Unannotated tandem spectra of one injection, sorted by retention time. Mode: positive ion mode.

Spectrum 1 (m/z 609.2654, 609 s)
m/z	Height
159.0765	49
228.0877	44
233.0812	64
269.1047	52
277.1483	53
288.1222	46
309.2840	42
323.0914	57
435.2189	73
448.2236	49
450.2370	80
463.2108	64
464.2176	51
477.2297	58
478.2309	52
486.2423	43
487.2507	58
489.2533	43
516.2615	61
521.2562	49
522.2664	57
533.2523	52
534.2527	57
535.2336	64
536.2300	93
548.2424	85
550.2556	322
551.2583	236
552.2656	78
564.1552	102
565.1591	68
607.2719	48
607.3397	84
607.4261	48
607.5188	68
609.2675	1000

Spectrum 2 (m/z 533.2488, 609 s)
m/z	Height
105.0730	69
131.0883	82
190.1283	53
225.0704	54
247.1376	67
310.1784	84
433.2411	59
442.1641	79
445.2202	47
446.2422	48
458.2557	85
459.2518	130
471.1814	47
472.2721	49
473.2155	51
476.2094	54
476.2636	61
477.2617	55
485.2032	48
486.2004	67
489.2533	90
492.3507	83
497.2364	48
500.2197	179
505.2477	82
506.2604	48
514.2304	55
515.2458	367
515.4503	48
516.2526	174
518.2322	104
530.3723	79
531.2297	90
531.3826	63
531.4276	54
533.2523	1000

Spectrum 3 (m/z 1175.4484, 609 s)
m/z	Height
537.2228	23
549.3347	35
555.2281	28
587.2283	1000
588.2310	373
589.2406	445
590.2450	187
591.2469	54
593.2792	27
623.2824	62
624.2918	30
645.2665	79
646.2690	122
647.2662	26
1173.4446	31
1175.4658	30

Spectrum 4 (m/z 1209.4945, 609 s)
m/z	Height
587.2300	521
588.2327	161
589.2444	275
590.2451	99
591.2466	41
605.2669	38
606.2806	53
611.2242	25
621.2590	28
623.2852	1000
624.2878	435
625.2869	116
645.2681	23

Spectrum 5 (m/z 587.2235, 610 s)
m/z	Height
421.2557	47
455.2220	153
456.2256	82
457.2383	39
458.2384	32
468.1983	20
481.1984	63
482.2104	105
483.2162	214
484.2201	131
485.2312	107
486.2349	59
487.2276	24
496.1917	60
498.2080	22
499.2092	58
500.2227	30
501.2263	40
502.2403	28
511.2106	215
512.2186	96
513.2266	115
514.2281	23
515.2352	25
527.2069	105
528.2098	49
529.2231	64
530.2198	38
543.2379	90
544.2400	37
545.2538	74
546.2508	26
547.2570	31
585.2214	23
585.3864	71
587.2273	1000

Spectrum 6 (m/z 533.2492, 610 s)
m/z	Height
105.0705	37
132.1034	54
148.1144	93
207.0605	39
236.1537	51
355.0802	76
371.1026	44
423.1944	47
444.2409	39
446.2469	52
459.2102	39
459.2474	57
460.2629	48
462.2200	100
471.1852	47
471.2502	70
474.2325	62
477.2888	57
486.1996	71
487.1939	51
487.2436	46
488.2513	44
489.2293	46
490.2224	45
499.2096	69
500.2240	71
501.2254	66
502.2256	79
515.2444	389
516.2496	189
517.2427	127
530.2370	46
530.3940	105
531.2263	81
531.4214	72
533.2533	1000

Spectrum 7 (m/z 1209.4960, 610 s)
m/z	Height
501.7634	23
503.3149	23
520.3494	23
549.3384	44
550.2404	25
550.3372	42
587.2267	404
588.1535	23
588.2308	234
589.2452	231
590.2443	77
605.2673	63
606.2719	50
607.2764	32
619.2523	40
623.2834	1000
623.8408	31
624.2855	436
625.2911	91
626.3055	35
645.2512	27
680.4161	32
682.4969	21
831.9815	25
1207.8141	24
1209.5007	24

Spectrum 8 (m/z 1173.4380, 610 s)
m/z	Height
537.2233	23
543.2355	21
549.3430	38
555.2411	21
587.2268	1000
587.3318	23
588.2290	300
588.4333	26
589.2391	488
590.2427	188
591.2526	59
592.2585	25
623.2952	40
643.2079	22
645.2690	138
646.2676	35

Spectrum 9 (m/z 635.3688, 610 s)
m/z	Height
203.1433	86
205.0826	143
233.0827	131
251.0866	189
252.1143	83
351.0992	186
352.7186	82
387.6608	81
402.2607	81
403.2025	174
421.1617	93
434.2077	96
463.2267	285
489.2287	83
500.2276	112
500.2854	79
503.2297	85
504.2371	92
520.2982	92
523.2464	117
537.2621	101
538.2623	94
548.2363	192
549.2371	104
550.2469	96
551.2526	97
565.2508	103
570.4427	103
573.3915	125
575.3525	238
576.3723	101
632.4139	149
632.4806	217
633.4070	226
633.4766	82
635.3763	1000

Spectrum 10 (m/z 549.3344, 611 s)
m/z	Height
207.0648	45
225.0741	57
258.1440	42
265.0678	87
276.1614	43
325.0904	35
377.1935	160
435.2542	124
437.2169	63
449.1957	82
458.2058	45
461.2286	44
463.2118	139
475.2439	37
476.2182	90
477.2315	51
478.2321	60
479.2574	36
489.3220	52
503.2458	57
504.2424	43
507.2756	56
508.2758	44
509.2537	106
510.2589	38
520.2467	59
521.2525	69
522.2621	75
523.2292	76
536.2279	34
537.2479	119
538.2469	42
546.3834	57
547.2233	37
547.3777	55
549.3397	1000

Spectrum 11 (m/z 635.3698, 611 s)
m/z	Height
119.0998	88
170.1985	70
213.1481	72
251.0881	121
288.1997	70
334.2007	83
351.1018	108
403.2038	151
404.2010	73
419.2784	79
421.2355	69
463.2288	242
464.2661	98
477.2222	101
506.3390	68
515.3270	77
532.1719	98
536.2298	68
547.2267	82
548.2523	71
550.2587	117
551.2698	107
563.2128	88
565.2469	74
572.4125	100
575.3558	118
577.3767	119
582.9227	69
607.2709	110
632.1454	127
632.4103	258
633.1435	112
633.2243	74
633.4225	241
633.4954	77
635.3745	1000

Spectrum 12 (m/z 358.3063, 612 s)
m/z	Height
105.0698	243
122.0959	35
152.0493	68
259.1473	32
328.1974	29
332.3041	40
338.3413	37
339.3051	40
356.3604	42
358.3093	1000

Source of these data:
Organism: Cyanobacteria
MS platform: maXis
Preparation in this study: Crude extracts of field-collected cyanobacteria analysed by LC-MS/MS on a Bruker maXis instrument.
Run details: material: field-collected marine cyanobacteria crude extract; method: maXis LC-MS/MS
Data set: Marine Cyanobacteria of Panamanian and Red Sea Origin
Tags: cyanobacteria
Accession: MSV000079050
